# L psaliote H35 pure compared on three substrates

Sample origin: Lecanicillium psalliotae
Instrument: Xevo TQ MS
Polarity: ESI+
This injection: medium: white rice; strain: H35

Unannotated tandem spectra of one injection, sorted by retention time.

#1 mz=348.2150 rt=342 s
251.048 100
348.216 96
331.143 60
320.260 50
318.237 35
210.108 32
307.108 24
162.972 23
194.120 20
308.114 20

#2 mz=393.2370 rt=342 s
353.178 100
355.200 61
352.176 41
354.172 32
351.160 29
315.167 19
355.230 13
355.136 12
203.152 12
254.192 11

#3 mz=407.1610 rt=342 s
369.222 100
365.185 39
370.190 35
369.204 32
369.159 28
366.172 26
367.189 24
368.167 17
367.147 11
370.232 9

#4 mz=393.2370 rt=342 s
353.174 100
351.158 79
355.217 78
355.190 39
352.174 32
315.172 32
350.180 25
347.181 20
350.161 18
163.071 16

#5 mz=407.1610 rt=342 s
369.222 100
367.145 94
369.168 65
366.179 54
347.127 38
367.202 38
209.136 35
365.174 33
367.178 33
393.275 22

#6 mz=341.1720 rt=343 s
301.215 100
158.976 36
160.974 25
302.217 22
301.076 15
283.206 15
283.264 8
69.070 7
301.088 6
204.984 5

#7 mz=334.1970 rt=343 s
194.116 100
295.178 94
292.225 81
170.996 77
318.240 58
293.224 41
172.988 35
185.007 30
218.026 29
201.021 28

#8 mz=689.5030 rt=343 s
184.073 100
373.189 84
375.184 35
371.170 19
407.267 12
86.100 11
374.196 11
379.131 10
440.287 10
576.296 10

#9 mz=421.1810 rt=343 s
124.040 100
383.180 64
381.148 29
167.068 18
381.180 11
342.118 10
383.146 10
133.106 8
384.180 8
280.238 7

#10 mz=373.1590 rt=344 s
333.146 100
331.143 64
332.143 52
335.166 40
333.165 36
335.188 34
333.206 30
334.156 29
331.121 24
148.003 23

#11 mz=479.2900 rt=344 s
315.230 100
316.229 15
437.195 15
438.188 9
316.244 8
337.270 7
432.351 6
316.215 6
382.127 6
293.205 5

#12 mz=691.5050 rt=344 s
184.075 100
253.060 19
285.873 19
689.537 18
373.176 17
401.167 12
318.159 10
380.191 10
86.096 9
647.213 9

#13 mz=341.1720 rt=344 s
301.216 100
302.219 28
301.073 17
283.208 15
323.186 11
301.094 11
160.972 9
303.096 8
185.115 7
300.242 7

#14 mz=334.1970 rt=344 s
138.995 100
318.245 90
293.141 87
292.228 85
313.209 84
252.105 83
294.052 82
297.041 80
301.171 78
112.993 75

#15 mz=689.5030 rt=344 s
184.073 100
351.238 27
351.254 21
86.100 14
407.276 13
673.388 12
350.231 9
379.272 8
347.141 7
561.405 7

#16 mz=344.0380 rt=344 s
318.243 100
302.218 82
251.048 80
307.128 67
194.017 63
274.112 51
304.220 50
265.048 49
304.280 44
194.125 41

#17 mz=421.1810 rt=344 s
383.182 100
124.038 69
333.182 42
380.152 36
334.204 34
381.201 33
278.089 29
319.235 26
124.045 25
334.184 25

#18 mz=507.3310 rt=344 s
507.328 100
335.215 16
467.309 11
353.225 7
490.359 6
211.103 6
453.276 5
489.325 4
336.213 4
175.073 3

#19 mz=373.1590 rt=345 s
335.164 100
333.151 53
332.142 49
333.188 39
331.146 33
333.209 25
335.191 23
196.023 16
335.137 16
355.069 15

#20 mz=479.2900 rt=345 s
315.231 100
461.269 41
210.081 30
337.273 24
315.264 22
438.222 22
85.033 20
357.085 17
391.169 17
461.304 17

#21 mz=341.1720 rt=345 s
283.262 100
284.266 24
102.093 12
229.071 9
301.222 8
301.073 8
255.117 7
323.175 6
238.140 6
300.249 5

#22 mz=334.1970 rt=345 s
293.154 100
295.184 44
248.166 41
248.156 31
211.051 30
170.009 26
236.162 24
184.025 21
325.153 19
156.000 19

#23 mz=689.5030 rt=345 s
184.073 100
351.251 54
500.826 18
185.072 11
294.165 10
407.282 8
617.279 7
483.144 6
656.390 6
656.344 5

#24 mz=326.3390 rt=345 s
286.274 100
184.075 85
243.887 52
156.980 49
287.136 41
271.150 41
227.120 36
307.195 36
199.108 29
215.883 28

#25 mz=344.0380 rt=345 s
304.225 100
251.047 35
305.232 30
286.283 28
321.107 16
300.110 15
93.078 15
305.212 14
272.237 14
303.199 13

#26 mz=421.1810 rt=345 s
124.038 100
333.190 91
364.218 74
383.179 73
129.052 56
334.174 51
283.258 49
315.185 43
406.196 37
315.207 34

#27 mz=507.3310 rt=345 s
507.328 100
335.217 7
353.233 5
385.117 5
467.314 5
465.299 5
468.148 4
463.151 3
317.227 3
352.196 3

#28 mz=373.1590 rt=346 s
335.162 100
314.270 37
336.165 13
331.156 8
334.160 8
95.087 7
355.073 7
332.152 6
357.251 6
247.894 5

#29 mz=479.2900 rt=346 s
315.228 100
437.180 31
316.232 31
437.198 26
443.277 12
429.328 12
336.248 11
123.077 11
439.202 10
337.280 10

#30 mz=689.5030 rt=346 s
184.072 100
351.253 11
393.139 11
133.105 10
365.140 9
139.036 9
86.099 9
245.028 8
674.759 7
401.001 7

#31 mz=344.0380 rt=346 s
304.218 100
304.233 85
251.046 56
258.077 54
305.153 51
153.101 50
306.224 36
258.860 33
303.206 28
274.125 28

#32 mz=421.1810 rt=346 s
283.263 100
333.185 78
379.193 55
223.143 54
383.141 51
405.203 48
380.211 47
241.117 44
291.146 44
335.198 41

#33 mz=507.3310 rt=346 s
507.331 100
353.235 4
335.221 4
467.228 3
210.059 3
462.473 3
193.118 3
379.141 3
466.308 3
247.959 3

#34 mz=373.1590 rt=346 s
335.162 100
337.177 23
333.141 18
314.269 15
333.160 15
334.157 12
331.130 9
336.172 8
334.232 7
332.148 7

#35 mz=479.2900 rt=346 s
315.230 100
316.236 21
351.155 9
255.040 8
349.161 8
281.109 8
437.191 8
194.113 8
462.246 7
186.056 7

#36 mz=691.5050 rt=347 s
184.071 100
367.177 25
689.527 22
647.306 18
86.097 16
421.219 16
319.023 15
323.193 15
334.227 13
350.151 12

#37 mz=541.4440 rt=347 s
340.322 100
341.325 33
283.263 18
284.267 5
342.329 5
366.337 5
123.117 5
483.244 3
102.091 2

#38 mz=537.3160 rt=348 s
340.321 100
283.262 10
366.338 4
123.118 4
497.276 4
341.319 2

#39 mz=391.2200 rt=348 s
349.148 100
351.193 77
346.184 58
350.177 37
353.186 34
349.180 26
354.196 24
337.176 22
352.180 20
376.181 19

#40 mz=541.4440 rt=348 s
340.321 100
341.326 44
283.264 19
123.117 8
483.248 7
284.266 7
366.333 7
342.328 6
262.251 4
369.151 4

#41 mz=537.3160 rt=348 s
340.320 100
283.265 17
497.279 9
283.252 4
498.285 4
481.327 4
341.321 4
497.327 3
348.146 3
499.351 3

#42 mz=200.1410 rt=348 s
171.116 100
153.063 86
158.156 73
157.105 65
127.981 57
142.073 56
162.006 54
133.100 50
158.100 46
147.120 46

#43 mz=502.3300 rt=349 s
502.324 100
487.244 26
487.315 19
443.249 11
277.101 11
346.165 9
266.086 9
247.188 7
485.317 7
263.262 7

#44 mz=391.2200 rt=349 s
349.180 100
352.172 80
346.176 52
349.139 51
353.168 49
350.150 49
353.186 42
353.219 30
352.190 27
350.176 27

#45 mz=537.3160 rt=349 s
340.322 100
497.285 14
352.187 14
283.263 12
499.339 10
123.120 10
353.160 8
170.011 8
497.263 7
170.996 7

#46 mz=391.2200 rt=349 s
353.181 100
349.183 65
352.186 51
346.186 51
351.184 49
348.174 48
352.156 42
351.146 36
349.155 29
353.161 27

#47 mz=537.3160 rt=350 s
537.317 100
340.321 81
352.178 26
497.286 19
498.277 17
335.157 16
353.172 13
497.261 13
156.000 12
354.168 12

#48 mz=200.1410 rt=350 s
187.105 100
145.108 97
133.065 96
158.976 72
157.991 70
161.103 68
157.103 55
158.999 49
147.043 44
158.061 43

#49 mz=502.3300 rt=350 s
502.323 100
337.273 24
335.218 21
485.291 18
487.350 17
238.113 16
233.122 15
465.291 15
467.299 12
331.128 10

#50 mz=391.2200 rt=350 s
353.179 100
352.176 75
351.156 42
349.180 36
350.179 36
351.189 32
346.184 26
155.992 24
170.011 21
347.166 19

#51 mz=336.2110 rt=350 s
220.131 100
295.275 39
278.248 21
221.135 12
208.134 12
277.263 9
319.279 8
315.237 7
252.067 6
194.118 6

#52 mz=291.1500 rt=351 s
249.186 100
250.188 18
251.047 6

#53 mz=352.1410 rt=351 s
224.095 100
338.274 58
170.012 56
315.194 41
184.029 38
295.275 38
319.221 33
278.247 31
150.991 30
261.225 29

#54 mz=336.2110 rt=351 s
220.131 100
295.272 75
278.250 45
277.266 26
261.222 19
320.260 18
194.115 18
296.278 17
208.134 16
319.257 15

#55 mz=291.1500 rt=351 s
251.048 100
249.185 47
250.054 25
278.253 20
252.070 17
245.192 14
253.174 14
250.188 12
249.151 11
259.207 11

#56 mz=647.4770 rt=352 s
184.074 100
335.153 93
352.177 55
337.147 24
353.175 19
354.175 19
647.478 15
351.132 13
336.152 13
170.012 11

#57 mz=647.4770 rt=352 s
335.153 100
184.074 40
337.148 25
336.154 22
352.179 19
630.406 9
351.149 9
354.174 8
170.996 7
251.057 6

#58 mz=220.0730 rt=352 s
136.991 100
178.013 51
207.113 29
96.972 26
131.093 25
96.961 24
135.081 23
137.988 23
137.977 22
180.002 21

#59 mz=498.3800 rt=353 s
498.373 100
184.075 100
236.149 48
185.075 42
480.362 26
333.204 22
438.302 11
481.379 10
461.153 9
456.296 8

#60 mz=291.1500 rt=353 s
251.048 100
249.181 41
275.198 39
251.063 37
252.049 27
249.193 25
291.153 21
253.172 20
277.293 16
159.120 13

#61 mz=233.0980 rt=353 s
150.983 100
135.118 95
151.007 81
192.034 79
194.017 61
107.083 55
148.985 51
149.100 51
149.132 48
192.013 43

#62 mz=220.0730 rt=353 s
178.011 100
136.991 59
131.080 51
134.973 41
188.082 36
138.989 36
180.018 34
187.150 32
141.009 31
141.958 26

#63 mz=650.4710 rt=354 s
184.074 100
337.147 19
335.152 9
86.097 7
125.000 6
185.077 6
354.173 5
338.148 5
336.151 4
339.142 4

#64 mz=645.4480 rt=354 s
335.152 100
177.055 38
352.179 36
349.135 24
350.171 20
351.147 19
332.149 17
145.027 16
353.180 12
353.160 12

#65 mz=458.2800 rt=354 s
421.201 100
363.169 35
307.114 29
419.283 21
441.302 18
251.051 17
210.113 17
441.337 15
133.171 15
133.103 14

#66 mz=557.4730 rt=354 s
519.278 100
539.449 46
521.432 44
392.041 37
282.279 30
387.152 29
437.332 25
540.476 25
385.165 25
155.012 23

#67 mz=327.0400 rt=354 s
289.154 100
233.092 21
284.168 7
228.098 6
171.080 6
266.150 6
289.996 6
243.890 6
273.176 5
251.052 5

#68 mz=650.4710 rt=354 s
184.074 100
337.146 19
86.097 7
125.000 7
335.150 6
355.176 5
185.081 5
354.172 5
336.153 5
339.145 3

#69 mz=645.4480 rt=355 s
335.152 100
352.180 41
177.054 18
349.174 14
145.028 11
332.139 11
351.146 11
170.013 10
333.150 10
351.184 9

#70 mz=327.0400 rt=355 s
289.154 100
285.100 48
198.022 29
256.138 28
289.082 27
286.108 26
248.106 19
278.132 19
216.896 18
238.085 18

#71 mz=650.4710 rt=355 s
184.074 100
337.148 48
335.150 16
336.153 14
338.150 12
339.147 11
86.097 8
124.999 5
354.171 4
632.404 4

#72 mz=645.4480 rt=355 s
335.152 100
332.146 18
630.397 15
328.146 13
352.178 10
627.401 9
177.056 7
351.146 7
349.170 7
350.174 6

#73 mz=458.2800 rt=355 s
421.201 100
458.282 85
363.180 43
339.228 41
251.046 30
440.364 28
330.152 27
424.308 25
441.376 25
358.274 24

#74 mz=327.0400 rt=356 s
289.152 100
284.162 29
287.073 15
233.907 11
286.087 9
199.149 9
312.123 8
303.315 8
233.097 8
307.247 8

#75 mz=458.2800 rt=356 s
363.170 100
421.191 81
441.371 74
307.114 55
458.275 39
182.083 32
399.217 29
399.049 29
330.291 26
277.136 26

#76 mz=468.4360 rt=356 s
468.442 100
368.353 52
311.295 10
369.357 10
328.320 6
369.342 3
385.196 3
312.301 2
412.374 1
329.322 1

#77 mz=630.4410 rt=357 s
335.149 100
337.147 63
336.155 38
612.429 17
440.778 16
170.998 15
415.408 12
613.417 10
349.235 9
172.992 9

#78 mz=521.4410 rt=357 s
184.075 100
350.179 37
481.332 31
353.187 30
480.304 28
104.108 22
286.941 21
480.325 21
521.435 18
506.312 13

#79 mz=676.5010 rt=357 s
184.074 100
385.192 36
382.194 12
383.193 12
381.162 9
349.171 9
522.300 6
86.098 6
185.079 6
522.278 5

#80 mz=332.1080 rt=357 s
315.233 100
315.733 16
291.099 6
185.009 4
251.075 4
191.038 3
306.224 3
261.217 3
182.993 3
237.042 3

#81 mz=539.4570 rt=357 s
497.285 100
272.165 72
351.172 53
340.314 41
416.078 40
353.165 38
372.995 34
157.052 33
498.281 32
452.107 31

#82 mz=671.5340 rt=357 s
489.350 100
613.340 87
613.370 87
234.067 79
331.114 68
332.140 64
583.181 56
243.207 53
184.075 48
584.579 48

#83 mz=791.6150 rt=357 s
535.294 100
184.073 85
511.294 51
536.302 39
509.395 34
746.387 29
615.502 27
535.270 25
776.540 22
415.275 21

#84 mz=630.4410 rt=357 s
335.155 100
337.145 26
336.158 17
352.179 14
170.994 13
338.138 8
191.002 7
118.089 6
265.077 6
613.426 6

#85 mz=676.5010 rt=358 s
184.074 100
385.185 14
382.187 11
381.156 10
185.077 6
86.098 6
335.236 4
125.000 4
380.205 3
194.114 3

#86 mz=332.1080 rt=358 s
315.231 100
170.996 36
315.739 27
185.011 25
251.060 19
177.024 19
265.061 15
249.043 15
318.243 14
233.083 14

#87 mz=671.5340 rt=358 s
585.408 100
354.193 66
305.962 58
335.222 53
532.093 49
630.396 46
350.172 43
631.432 41
332.148 34
177.114 33

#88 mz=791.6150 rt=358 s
791.608 100
184.075 68
89.059 54
535.289 45
177.112 38
133.089 31
511.294 25
335.148 23
536.291 18
615.487 16

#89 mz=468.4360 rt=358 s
468.440 100
368.352 63
369.354 24
311.290 8
119.088 8
453.319 7
323.139 6
329.326 4
282.148 4
427.286 4

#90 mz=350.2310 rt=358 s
311.168 100
308.174 51
309.179 45
277.216 22
309.198 18
148.987 12
336.119 12
271.081 11
297.103 10
167.016 10

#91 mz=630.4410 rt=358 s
335.153 100
337.143 31
336.152 29
317.184 27
349.237 26
337.160 16
630.446 16
159.109 14
262.136 14
612.428 14

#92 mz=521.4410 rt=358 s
521.435 100
503.425 10
184.075 8
481.316 5
504.425 4
480.312 3
227.179 3
313.218 3
379.324 3
451.361 3

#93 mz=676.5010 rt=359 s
184.074 100
185.075 7
125.001 6
335.157 5
86.099 5
676.504 4
194.113 4
220.132 4
207.130 2

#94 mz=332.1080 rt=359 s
170.995 100
185.012 90
223.027 59
156.980 52
251.062 51
233.083 46
237.038 45
177.022 43
235.024 42
194.998 39

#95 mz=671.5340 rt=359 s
335.225 100
585.414 64
184.070 54
533.381 41
606.358 37
181.081 35
486.125 30
411.161 29
199.059 28
393.265 27

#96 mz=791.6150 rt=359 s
89.061 100
133.088 52
535.285 42
511.289 36
184.074 36
177.115 22
791.604 19
616.490 14
775.529 13
87.046 11

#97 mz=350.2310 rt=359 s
350.232 100
309.185 30
308.170 18
249.043 16
311.192 15
241.053 12
181.016 9
251.091 8
129.054 8
251.049 7

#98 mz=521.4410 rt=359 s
481.325 100
184.074 65
482.330 30
479.310 25
242.104 24
174.916 20
479.284 19
503.420 19
480.309 18
483.345 18

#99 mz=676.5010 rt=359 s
184.074 100
86.098 8
185.075 6
125.001 5
334.234 5
333.109 4
145.099 3
636.338 3
332.219 3
250.140 2

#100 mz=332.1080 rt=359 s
170.996 100
185.009 70
251.050 46
223.024 45
151.004 41
209.011 34
124.990 34
265.075 34
237.043 34
156.978 32
